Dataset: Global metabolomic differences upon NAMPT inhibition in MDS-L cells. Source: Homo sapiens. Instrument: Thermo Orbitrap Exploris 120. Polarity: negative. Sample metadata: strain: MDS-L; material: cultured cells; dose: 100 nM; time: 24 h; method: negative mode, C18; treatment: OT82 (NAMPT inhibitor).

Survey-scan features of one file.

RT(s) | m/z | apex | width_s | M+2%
209 | 679.547 | 5.6e4 | 5 | -
209 | 884.537 | 3.8e4 | 3 | -
209 | 883.534 | 3.5e4 | 12 | -
209 | 202.906 | 3.4e4 | 9 | -
209 | 182.989 | 3.2e4 | 5 | -
210 | 212.911 | 3.3e4 | 5 | -
210 | 116.947 | 2.8e4 | 7 | -
210 | 116.911 | 2.7e4 | 4 | -
210 | 369.301 | 6.6e4 | 2 | -
210 | 385.311 | 3.4e4 | 2 | -
210 | 217.108 | 3.4e4 | 5 | -
210 | 764.523 | 3.3e4 | 2 | -
210 | 822.438 | 2.9e4 | 5 | -
210 | 590.339 | 2.9e4 | 5 | -
210 | 116.947 | 2.8e4 | 2 | -
210 | 257.139 | 2.6e4 | 2 | -
210 | 156.945 | 3.2e5 | 38 | -
210 | 653.459 | 8.4e4 | 30 | -
210 | 767.543 | 5.0e4 | 4 | -
210 | 761.581 | 4.6e4 | 12 | -
210 | 705.571 | 4.4e4 | 4 | -
210 | 742.539 | 4.2e4 | 4 | -
210 | 745.503 | 3.6e4 | 11 | -
210 | 221.067 | 3.6e4 | 2 | -
210 | 724.521 | 3.5e4 | 4 | -
210 | 571.326 | 3.5e4 | 14 | -
210 | 716.524 | 3.4e4 | 3 | -
210 | 401.141 | 2.9e4 | 6 | -
210 | 215.129 | 2.8e4 | 8 | -
211 | 116.972 | 1.7e5 | 12 | -
211 | 113.061 | 3.8e4 | 17 | -
211 | 84.009 | 2.9e4 | 1 | -
211 | 99.009 | 2.7e4 | 2 | -
211 | 122.024 | 2.6e4 | 6 | -
211 | 160.912 | 4.7e4 | 4 | -
211 | 307.095 | 3.1e4 | 9 | -
211 | 242.176 | 3.0e4 | 4 | -
211 | 121.944 | 5.7e4 | 13 | -
211 | 185.045 | 4.9e4 | 4 | -
211 | 243.917 | 2.9e4 | 3 | -
211 | 320.190 | 2.9e4 | 11 | -
211 | 257.067 | 2.6e4 | 2 | -
211 | 204.973 | 4.0e4 | 7 | -
211 | 354.204 | 3.2e4 | 7 | -
211 | 145.087 | 3.1e4 | 4 | -
211 | 203.074 | 2.9e4 | 3 | -
212 | 487.268 | 3.7e4 | 3 | -
212 | 83.025 | 1.4e5 | 1 | -
212 | 118.918 | 6.7e4 | 4 | -
212 | 311.981 | 4.9e4 | 4 | -
212 | 158.912 | 3.4e4 | 2 | -
212 | 117.020 | 3.3e4 | 5 | -
212 | 116.949 | 3.1e4 | 4 | -
212 | 87.045 | 2.8e4 | 2 | -
212 | 100.934 | 1.2e5 | 28 | -
212 | 98.025 | 4.0e4 | 16 | -
212 | 156.997 | 3.5e4 | 5 | -
212 | 137.987 | 3.3e4 | 7 | -
212 | 344.174 | 3.2e4 | 3 | -
212 | 586.531 | 2.7e4 | 1 | -
212 | 134.047 | 2.7e4 | 5 | -
212 | 135.043 | 3.9e4 | 5 | -
212 | 116.904 | 3.4e4 | 7 | -
213 | 731.436 | 2.6e4 | 4 | -
213 | 342.173 | 3.5e4 | 4 | -
213 | 579.357 | 3.3e4 | 4 | -
214 | 80.002 | 4.9e4 | 8 | -
214 | 445.239 | 3.7e4 | 14 | -
214 | 345.155 | 3.0e4 | 1 | -
214 | 136.899 | 3.2e4 | 1 | -
214 | 513.355 | 2.9e4 | 2 | -
214 | 169.087 | 2.9e4 | 5 | -
214 | 755.527 | 2.7e4 | 4 | -
214 | 285.207 | 2.6e4 | 3 | -
214 | 136.893 | 4.6e4 | 2 | -
214 | 185.045 | 3.7e4 | 4 | -
214 | 162.866 | 3.5e4 | 2 | -
214 | 100.004 | 2.9e4 | 2 | -
214 | 239.060 | 2.7e4 | 4 | -
215 | 233.103 | 2.7e4 | 2 | -
215 | 116.953 | 3.5e4 | 10 | -
215 | 182.989 | 3.2e4 | 5 | -
215 | 822.438 | 3.1e4 | 4 | -
215 | 143.021 | 2.7e4 | 5 | -
215 | 171.832 | 4.6e4 | 4 | -
215 | 168.034 | 3.7e4 | 16 | -
215 | 247.082 | 3.1e4 | 3 | -
215 | 156.945 | 3.6e5 | 4 | -
215 | 835.534 | 3.4e4 | 6 | -
215 | 163.912 | 3.2e4 | 6 | -
215 | 223.118 | 3.0e4 | 7 | -
216 | 344.174 | 4.0e4 | 5 | -
216 | 227.129 | 3.6e4 | 5 | -
216 | 202.906 | 3.1e4 | 5 | -
216 | 257.067 | 2.7e4 | 2 | -
216 | 269.249 | 2.6e4 | 3 | -
216 | 94.925 | 7.7e4 | 12 | -
216 | 306.196 | 3.2e4 | 3 | -
216 | 221.800 | 2.6e4 | 2 | -
216 | 158.912 | 4.2e4 | 4 | -
216 | 116.911 | 3.4e4 | 4 | -
216 | 269.212 | 3.0e4 | 9 | -
217 | 407.265 | 3.1e4 | 5 | -
217 | 590.339 | 3.0e4 | 5 | -
217 | 513.366 | 2.9e4 | 5 | -
217 | 258.845 | 2.8e4 | 7 | -
217 | 194.906 | 8.6e4 | 6 | -
217 | 161.936 | 4.7e4 | 3 | -
217 | 345.155 | 3.0e4 | 2 | -
217 | 136.863 | 2.1e5 | 3 | -
217 | 199.098 | 5.0e4 | 5 | -
217 | 257.139 | 4.2e4 | 3 | -
217 | 116.909 | 4.1e4 | 5 | -
217 | 367.215 | 3.9e4 | 9 | -
217 | 185.045 | 3.1e4 | 1 | -
217 | 742.539 | 2.9e4 | 4 | -
217 | 329.161 | 2.7e4 | 7 | -
218 | 171.832 | 4.4e4 | 2 | -
218 | 116.911 | 4.2e4 | 3 | -
218 | 155.071 | 4.2e4 | 5 | -
218 | 468.290 | 3.8e4 | 4 | -
218 | 273.075 | 3.5e4 | 2 | -
218 | 114.949 | 2.9e5 | 13 | -
218 | 215.859 | 5.1e4 | 4 | -
218 | 285.083 | 4.6e4 | 3 | -
218 | 158.912 | 3.5e4 | 3 | -
218 | 173.118 | 3.1e4 | 6 | -
218 | 317.161 | 2.9e4 | 6 | -
218 | 92.928 | 1.1e5 | 22 | -
218 | 276.054 | 5.4e4 | 8 | -
218 | 259.865 | 4.3e4 | 8 | -
218 | 229.145 | 3.5e4 | 8 | -
218 | 346.883 | 3.1e4 | 4 | -
218 | 767.543 | 3.0e4 | 2 | -
218 | 159.942 | 2.2e5 | 12 | -
218 | 169.834 | 1.3e5 | 6 | -
218 | 153.869 | 9.1e4 | 7 | -
218 | 285.098 | 3.2e4 | 8 | -
218 | 257.176 | 2.6e4 | 3 | -
219 | 258.864 | 8.4e4 | 9 | -
219 | 429.214 | 5.8e4 | 6 | -
219 | 368.242 | 5.0e4 | 3 | -
219 | 594.220 | 4.4e4 | 10 | -
219 | 704.569 | 3.8e4 | 2 | -
219 | 423.182 | 1.9e5 | 3 | -
219 | 341.223 | 1.7e5 | 4 | 35
219 | 567.536 | 1.5e5 | 2 | -
219 | 523.349 | 1.2e5 | 4 | -
219 | 443.242 | 1.1e5 | 6 | -
219 | 589.469 | 9.5e4 | 4 | -
219 | 670.300 | 9.1e4 | 9 | -
219 | 248.973 | 4.1e4 | 9 | -
219 | 367.270 | 3.6e4 | 6 | -
219 | 166.023 | 3.0e4 | 5 | -
219 | 680.478 | 2.8e4 | 3 | -
219 | 589.518 | 2.1e5 | 2 | -
219 | 757.657 | 1.7e5 | 3 | -
219 | 419.151 | 1.4e5 | 12 | -
219 | 319.241 | 1.1e5 | 3 | -
219 | 446.375 | 9.9e4 | 3 | -
219 | 351.252 | 7.9e4 | 3 | -
219 | 171.832 | 5.7e4 | 2 | -
219 | 218.858 | 5.1e4 | 8 | -
219 | 760.511 | 4.4e4 | 3 | -
219 | 837.486 | 4.4e4 | 7 | -
219 | 654.461 | 4.0e4 | 15 | -
219 | 227.041 | 3.9e4 | 2 | -
219 | 286.986 | 3.4e4 | 5 | -
219 | 211.134 | 2.7e4 | 4 | -
219 | 99.926 | 3.8e5 | 12 | -
219 | 132.900 | 2.3e5 | 7 | -
219 | 421.148 | 7.0e4 | 13 | -
219 | 155.866 | 6.4e4 | 8 | -
219 | 160.868 | 5.8e4 | 5 | -
219 | 159.919 | 4.6e4 | 5 | -
219 | 199.851 | 4.4e4 | 6 | -
219 | 116.894 | 4.2e4 | 6 | -
219 | 161.936 | 3.6e4 | 1 | -
219 | 381.249 | 3.6e4 | 4 | -
219 | 301.093 | 3.6e4 | 5 | -
219 | 121.944 | 3.2e4 | 5 | -
219 | 225.113 | 2.9e4 | 3 | -
220 | 137.892 | 1.6e5 | 9 | -
220 | 380.256 | 1.1e5 | 4 | -
220 | 116.946 | 4.9e4 | 6 | -
220 | 383.190 | 4.8e4 | 3 | -
220 | 329.270 | 4.5e4 | 3 | -
220 | 162.866 | 4.2e4 | 6 | -
220 | 116.904 | 3.7e4 | 2 | -
220 | 168.034 | 3.4e4 | 3 | -
220 | 369.259 | 2.7e4 | 2 | -
220 | 445.372 | 2.3e5 | 3 | -
220 | 119.933 | 9.9e4 | 10 | -
220 | 234.820 | 9.3e4 | 8 | -
220 | 788.544 | 4.1e4 | 2 | -
220 | 381.241 | 3.3e4 | 3 | -
220 | 272.794 | 2.9e4 | 3 | -
220 | 591.321 | 2.7e4 | 5 | -
220 | 501.110 | 4.4e4 | 7 | -
220 | 145.039 | 2.9e4 | 4 | -
220 | 401.141 | 2.7e4 | 3 | -
221 | 669.298 | 1.9e5 | 8 | -
221 | 525.201 | 7.8e4 | 6 | -
221 | 759.509 | 6.9e4 | 2 | -
221 | 513.356 | 3.6e4 | 1 | -
221 | 447.270 | 3.4e4 | 5 | -
221 | 145.027 | 3.0e4 | 3 | -
221 | 309.280 | 8.0e4 | 3 | -
221 | 115.950 | 4.7e4 | 13 | -
221 | 138.020 | 2.8e4 | 2 | -
221 | 590.338 | 3.3e4 | 5 | -
221 | 223.118 | 3.3e4 | 4 | -
221 | 203.074 | 2.9e4 | 3 | -
221 | 300.098 | 2.8e4 | 2 | -
222 | 214.859 | 3.1e5 | 12 | -
222 | 101.024 | 1.5e5 | 2 | -
222 | 100.926 | 7.7e4 | 5 | -
222 | 135.945 | 4.4e4 | 5 | -
222 | 731.436 | 3.2e4 | 3 | -
222 | 116.909 | 3.2e4 | 5 | -
222 | 113.989 | 3.0e4 | 4 | -
222 | 211.134 | 2.9e4 | 1 | -
222 | 269.249 | 2.8e4 | 2 | -
222 | 87.020 | 2.8e4 | 2 | -
222 | 316.779 | 9.0e4 | 8 | -
222 | 136.893 | 7.5e4 | 2 | -
222 | 171.832 | 5.4e4 | 3 | -
222 | 138.890 | 5.4e4 | 7 | -
222 | 149.945 | 3.5e4 | 2 | -
222 | 331.176 | 3.0e4 | 2 | -
222 | 120.931 | 2.8e4 | 2 | -
223 | 445.239 | 4.4e4 | 8 | -
223 | 116.963 | 3.9e4 | 17 | -
223 | 655.456 | 3.6e4 | 4 | -
223 | 116.897 | 3.2e4 | 3 | -
223 | 116.858 | 2.7e4 | 3 | -
223 | 160.938 | 2.6e5 | 13 | -
223 | 174.887 | 2.1e5 | 15 | -
223 | 218.852 | 1.8e5 | 10 | -
223 | 343.886 | 1.4e5 | 8 | 66
223 | 254.852 | 8.6e4 | 3 | -
223 | 66.018 | 4.6e4 | 4 | -
223 | 317.779 | 4.4e4 | 2 | -
223 | 143.108 | 4.1e4 | 2 | -
223 | 258.955 | 3.1e4 | 2 | -
223 | 257.846 | 1.3e5 | 11 | -
223 | 222.121 | 5.3e4 | 4 | -
223 | 110.976 | 4.8e4 | 7 | -
223 | 399.975 | 4.2e4 | 22 | -
223 | 95.952 | 3.6e4 | 4 | -
223 | 182.989 | 2.9e4 | 4 | -
224 | 199.061 | 1.0e5 | 2 | -
224 | 163.040 | 1.0e5 | 4 | -
224 | 84.951 | 7.3e4 | 3 | -
224 | 338.761 | 7.2e4 | 2 | -
224 | 115.921 | 7.1e4 | 2 | -
224 | 272.971 | 6.4e4 | 9 | -
224 | 227.015 | 5.9e4 | 3 | -
224 | 342.172 | 3.5e4 | 4 | -
224 | 82.954 | 2.2e5 | 5 | -
224 | 272.820 | 5.6e4 | 3 | -
224 | 97.066 | 2.1e5 | 4 | -
224 | 198.932 | 1.7e5 | 4 | -
224 | 307.194 | 6.8e4 | 3 | -
224 | 371.138 | 5.9e4 | 4 | -
224 | 301.093 | 5.5e4 | 4 | -
224 | 534.354 | 5.0e4 | 4 | -
224 | 443.142 | 3.9e4 | 2 | -
224 | 822.438 | 3.8e4 | 6 | -
224 | 253.217 | 3.7e4 | 8 | -
224 | 291.145 | 3.7e4 | 4 | -
224 | 165.019 | 3.3e5 | 12 | -
224 | 203.056 | 2.5e5 | 3 | -
224 | 100.934 | 2.4e5 | 5 | -
224 | 143.071 | 2.0e5 | 6 | -
224 | 227.093 | 1.8e5 | 3 | -
224 | 243.087 | 1.7e5 | 3 | -
224 | 201.040 | 1.6e5 | 2 | -
224 | 425.185 | 1.5e5 | 4 | -
224 | 261.098 | 1.4e5 | 3 | -
224 | 392.309 | 1.1e5 | 4 | -
224 | 535.402 | 7.8e4 | 5 | -
224 | 331.013 | 7.6e4 | 4 | -
224 | 241.075 | 6.3e4 | 16 | -
224 | 200.986 | 5.1e4 | 8 | -
224 | 197.082 | 3.9e4 | 5 | -
224 | 195.030 | 3.9e4 | 2 | -
224 | 286.987 | 3.8e4 | 2 | -
225 | 175.061 | 3.2e5 | 3 | -
225 | 473.385 | 3.1e5 | 4 | -
225 | 161.100 | 2.2e5 | 2 | -
225 | 72.993 | 1.9e5 | 5 | -
225 | 213.077 | 1.9e5 | 3 | -
225 | 467.287 | 1.5e5 | 6 | -
225 | 255.088 | 1.4e5 | 2 | -
225 | 102.020 | 1.3e5 | 2 | -
225 | 303.109 | 9.9e4 | 3 | -
225 | 184.916 | 9.7e4 | 2 | -
225 | 289.093 | 9.0e4 | 3 | -
225 | 247.119 | 8.9e4 | 3 | -
225 | 194.049 | 8.5e4 | 4 | -
225 | 181.014 | 8.4e4 | 4 | -
225 | 139.038 | 7.5e4 | 2 | -
225 | 99.045 | 6.5e4 | 4 | -
225 | 285.134 | 6.2e4 | 5 | -
225 | 373.187 | 5.8e4 | 4 | -
225 | 273.171 | 5.1e4 | 2 | -
225 | 76.970 | 4.0e4 | 2 | -
225 | 197.043 | 4.0e4 | 4 | -
225 | 273.098 | 3.2e5 | 3 | -
225 | 259.119 | 3.2e5 | 3 | -
225 | 201.957 | 2.3e5 | 9 | -
225 | 137.036 | 2.1e5 | 3 | -
225 | 273.134 | 1.9e5 | 4 | -
225 | 285.083 | 1.8e5 | 4 | -
225 | 287.114 | 1.7e5 | 3 | -
225 | 157.051 | 1.6e5 | 5 | -
225 | 170.007 | 1.3e5 | 2 | -
225 | 199.061 | 1.2e5 | 2 | -
225 | 301.129 | 1.2e5 | 2 | -
225 | 221.082 | 1.1e5 | 3 | -
225 | 885.549 | 9.9e4 | 3 | -
225 | 317.124 | 9.9e4 | 4 | -
225 | 176.884 | 9.1e4 | 4 | -
225 | 275.114 | 9.0e4 | 3 | -
225 | 183.066 | 7.5e4 | 3 | -
225 | 329.161 | 7.3e4 | 4 | -
225 | 257.067 | 6.9e4 | 5 | -
225 | 233.103 | 6.8e4 | 3 | -
225 | 143.035 | 6.8e4 | 3 | -
225 | 169.087 | 6.6e4 | 5 | -
225 | 306.197 | 6.6e4 | 4 | -
225 | 743.543 | 6.2e4 | 3 | -
225 | 100.004 | 6.0e4 | 4 | -
225 | 331.176 | 5.9e4 | 4 | -
225 | 373.023 | 5.4e4 | 2 | -
225 | 407.265 | 5.4e4 | 4 | -
225 | 269.103 | 4.8e4 | 4 | -
225 | 191.056 | 4.8e4 | 4 | -
225 | 177.056 | 4.6e4 | 3 | -
225 | 431.320 | 4.5e4 | 2 | -
225 | 211.060 | 4.5e4 | 3 | -
225 | 137.024 | 4.2e4 | 2 | -
225 | 211.134 | 3.9e4 | 5 | -
225 | 373.150 | 3.9e4 | 2 | -
225 | 131.035 | 3.2e5 | 4 | -
225 | 201.077 | 3.0e5 | 4 | -
225 | 417.341 | 2.8e5 | 5 | -
225 | 248.080 | 2.6e5 | 3 | -
225 | 257.103 | 2.5e5 | 4 | -
225 | 217.072 | 2.5e5 | 2 | -
225 | 187.061 | 2.4e5 | 5 | -
225 | 887.566 | 2.3e5 | 2 | 23
225 | 179.035 | 2.2e5 | 2 | -
225 | 121.030 | 2.1e5 | 5 | -
225 | 365.164 | 2.1e5 | 4 | -
225 | 227.961 | 2.1e5 | 1 | -
225 | 168.034 | 2.0e5 | 2 | -
225 | 152.986 | 1.9e5 | 3 | -
225 | 231.124 | 1.8e5 | 2 | -
225 | 259.082 | 1.7e5 | 3 | -
225 | 229.108 | 1.7e5 | 4 | -
225 | 863.565 | 1.7e5 | 2 | -
225 | 241.108 | 1.6e5 | 3 | -
225 | 189.040 | 1.6e5 | 4 | -
225 | 215.056 | 1.5e5 | 3 | -
225 | 138.971 | 1.5e5 | 2 | -
225 | 129.019 | 1.5e5 | 3 | -
225 | 171.066 | 1.5e5 | 3 | -
225 | 247.082 | 1.5e5 | 3 | -
225 | 289.129 | 1.4e5 | 3 | -
225 | 185.046 | 1.3e5 | 2 | -
225 | 245.067 | 1.3e5 | 3 | -
225 | 219.087 | 1.2e5 | 4 | -
225 | 140.986 | 1.1e5 | 4 | -
225 | 146.046 | 1.1e5 | 2 | -
225 | 315.145 | 1.0e5 | 4 | -
225 | 199.098 | 9.9e4 | 4 | -
225 | 577.433 | 9.9e4 | 1 | -
225 | 271.082 | 9.4e4 | 2 | -
225 | 403.325 | 9.4e4 | 3 | -
225 | 131.071 | 9.3e4 | 4 | -
225 | 87.020 | 9.3e4 | 1 | -
225 | 237.098 | 9.2e4 | 3 | -
225 | 372.294 | 9.1e4 | 4 | -
225 | 133.051 | 8.6e4 | 3 | -
225 | 594.376 | 8.5e4 | 4 | -
225 | 433.335 | 8.5e4 | 2 | -
225 | 313.129 | 8.1e4 | 2 | -
225 | 159.030 | 8.0e4 | 3 | -
225 | 285.098 | 7.8e4 | 4 | -
225 | 347.135 | 7.7e4 | 4 | -
225 | 287.150 | 7.7e4 | 4 | -
225 | 861.549 | 7.6e4 | 2 | -
225 | 187.025 | 7.5e4 | 3 | -
225 | 158.082 | 7.3e4 | 2 | -
225 | 127.076 | 7.2e4 | 2 | -
225 | 275.077 | 6.5e4 | 3 | -
225 | 185.994 | 6.4e4 | 1 | -
225 | 205.072 | 6.2e4 | 5 | -
